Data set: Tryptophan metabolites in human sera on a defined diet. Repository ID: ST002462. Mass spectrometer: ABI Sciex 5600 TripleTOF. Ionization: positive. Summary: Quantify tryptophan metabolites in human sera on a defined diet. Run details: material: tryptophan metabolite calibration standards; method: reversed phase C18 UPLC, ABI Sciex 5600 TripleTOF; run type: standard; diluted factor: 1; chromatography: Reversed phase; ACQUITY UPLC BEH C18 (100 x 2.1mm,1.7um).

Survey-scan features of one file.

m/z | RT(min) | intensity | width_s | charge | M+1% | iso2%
258.128 | 18.67 | 7.7e1 | 16 | - | - | -
192.161 | 18.67 | 7.7e1 | 11 | - | - | -
135.130 | 18.67 | 6.4e1 | 44 | - | - | -
79.005 | 18.67 | 4.9e1 | 32 | - | - | -
86.949 | 18.67 | 2.6e1 | 11 | - | - | -
207.125 | 18.71 | 7.8e1 | 12 | - | - | -
156.134 | 18.75 | 8.9e1 | 14 | - | - | -
301.182 | 18.78 | 1.4e2 | 16 | - | - | -
430.300 | 18.78 | 1.3e2 | 37 | - | - | -
385.353 | 18.78 | 1.2e2 | 14 | - | - | -
293.172 | 18.78 | 8.4e1 | 14 | - | - | -
242.315 | 18.78 | 6.9e1 | 18 | - | - | -
394.349 | 18.78 | 6.8e1 | 18 | - | - | -
175.167 | 18.78 | 5.3e1 | 14 | - | - | -
351.345 | 18.78 | 5.0e1 | 16 | - | - | -
209.175 | 18.86 | 2.8e1 | 18 | - | - | -
311.185 | 18.90 | 1.4e2 | 32 | - | - | -
245.106 | 18.90 | 1.1e2 | 51 | - | - | -
442.357 | 18.98 | 1.7e2 | 18 | - | - | -
125.106 | 18.98 | 1.4e2 | 18 | - | - | -
266.181 | 18.98 | 1.3e2 | 28 | - | - | -
128.974 | 18.98 | 9.1e1 | 21 | - | - | -
420.370 | 18.98 | 7.0e1 | 16 | - | - | -
111.125 | 18.98 | 4.9e1 | 18 | - | - | -
171.116 | 19.01 | 1.3e2 | 21 | - | - | -
301.179 | 19.01 | 1.1e2 | 25 | - | - | -
233.126 | 19.01 | 8.8e1 | 18 | - | - | -
204.160 | 19.01 | 6.8e1 | 23 | - | - | -
158.099 | 19.01 | 5.1e1 | 11 | - | - | -
393.343 | 19.05 | 1.7e2 | 23 | - | - | -
191.091 | 19.05 | 9.2e1 | 11 | - | - | -
167.050 | 19.05 | 8.5e1 | 28 | - | - | -
149.074 | 19.05 | 6.9e1 | 30 | - | - | -
194.139 | 19.09 | 1.8e2 | 37 | - | - | -
306.195 | 19.09 | 1.7e2 | 16 | - | - | -
300.184 | 19.09 | 1.7e2 | 23 | - | - | -
295.188 | 19.09 | 1.5e2 | 14 | - | - | -
419.369 | 19.09 | 1.5e2 | 16 | - | - | -
315.212 | 19.09 | 1.5e2 | 18 | - | - | -
267.153 | 19.09 | 1.4e2 | 18 | - | - | -
237.138 | 19.09 | 1.3e2 | 11 | - | - | -
185.007 | 19.09 | 1.2e2 | 12 | - | - | -
275.193 | 19.09 | 1.2e2 | 37 | - | - | -
385.356 | 19.09 | 1.2e2 | 21 | - | - | -
255.263 | 19.09 | 1.1e2 | 12 | - | - | -
145.136 | 19.09 | 1.0e2 | 16 | - | - | -
268.137 | 19.09 | 1.0e2 | 28 | - | - | -
209.140 | 19.09 | 8.3e1 | 34 | - | - | -
167.053 | 19.09 | 8.0e1 | 21 | - | - | -
325.200 | 19.09 | 7.6e1 | 25 | - | - | -
135.057 | 19.09 | 7.6e1 | 16 | - | - | -
359.340 | 19.09 | 7.0e1 | 39 | - | - | -
228.221 | 19.13 | 2.0e2 | 21 | - | - | -
317.145 | 19.13 | 1.9e2 | 11 | - | - | -
184.907 | 19.13 | 1.5e2 | 11 | - | - | -
171.120 | 19.13 | 1.4e2 | 14 | - | - | -
213.137 | 19.13 | 1.3e2 | 21 | - | - | -
239.266 | 19.13 | 1.3e2 | 9 | - | - | -
358.178 | 19.13 | 1.2e2 | 11 | - | - | -
156.906 | 19.13 | 1.1e2 | 21 | - | - | -
233.103 | 19.13 | 1.1e2 | 14 | - | - | -
193.181 | 19.13 | 1.0e2 | 18 | - | - | -
385.229 | 19.13 | 1.0e2 | 14 | - | - | -
178.142 | 19.13 | 9.9e1 | 23 | - | - | -
393.256 | 19.13 | 9.9e1 | 14 | - | - | -
351.143 | 19.13 | 9.7e1 | 16 | - | - | -
113.143 | 19.13 | 9.3e1 | 12 | - | - | -
271.149 | 19.13 | 9.0e1 | 18 | - | - | -
229.166 | 19.13 | 8.4e1 | 16 | - | - | -
81.527 | 19.13 | 8.1e1 | 18 | - | - | -
487.421 | 19.13 | 7.2e1 | 18 | - | - | -
127.087 | 19.13 | 5.8e1 | 28 | - | - | -
231.106 | 19.13 | 5.5e1 | 16 | - | - | -
147.059 | 19.13 | 4.6e1 | 16 | - | - | -
245.126 | 19.17 | 1.7e2 | 16 | - | - | -
235.194 | 19.17 | 1.6e2 | 21 | - | - | -
218.136 | 19.17 | 1.4e2 | 18 | - | - | -
171.099 | 19.17 | 1.2e2 | 37 | - | - | -
123.092 | 19.17 | 1.1e2 | 32 | - | - | -
197.102 | 19.17 | 1.1e2 | 28 | - | - | -
270.314 | 19.17 | 1.0e2 | 14 | - | - | -
128.031 | 19.17 | 1.0e2 | 25 | - | - | -
313.313 | 19.17 | 9.8e1 | 30 | - | - | -
87.944 | 19.17 | 8.0e1 | 21 | - | - | -
139.090 | 19.17 | 7.6e1 | 28 | - | - | -
355.119 | 19.17 | 7.0e1 | 14 | - | - | -
249.215 | 19.17 | 7.0e1 | 14 | - | - | -
65.969 | 19.17 | 7.0e1 | 32 | - | - | -
269.279 | 19.17 | 5.9e1 | 23 | - | - | -
198.962 | 19.21 | 8.6e1 | 14 | - | - | -
199.116 | 19.24 | 2.0e2 | 9 | - | - | -
121.039 | 19.24 | 1.3e2 | 23 | - | - | -
197.939 | 19.24 | 1.3e2 | 23 | - | - | -
235.121 | 19.24 | 1.2e2 | 14 | - | - | -
191.045 | 19.24 | 1.2e2 | 25 | - | - | -
98.000 | 19.24 | 1.1e2 | 28 | - | - | -
115.016 | 19.24 | 9.1e1 | 23 | - | - | -
88.958 | 19.24 | 9.0e1 | 9 | - | - | -
219.925 | 19.24 | 7.7e1 | 30 | - | - | -
174.214 | 19.24 | 7.2e1 | 34 | - | - | -
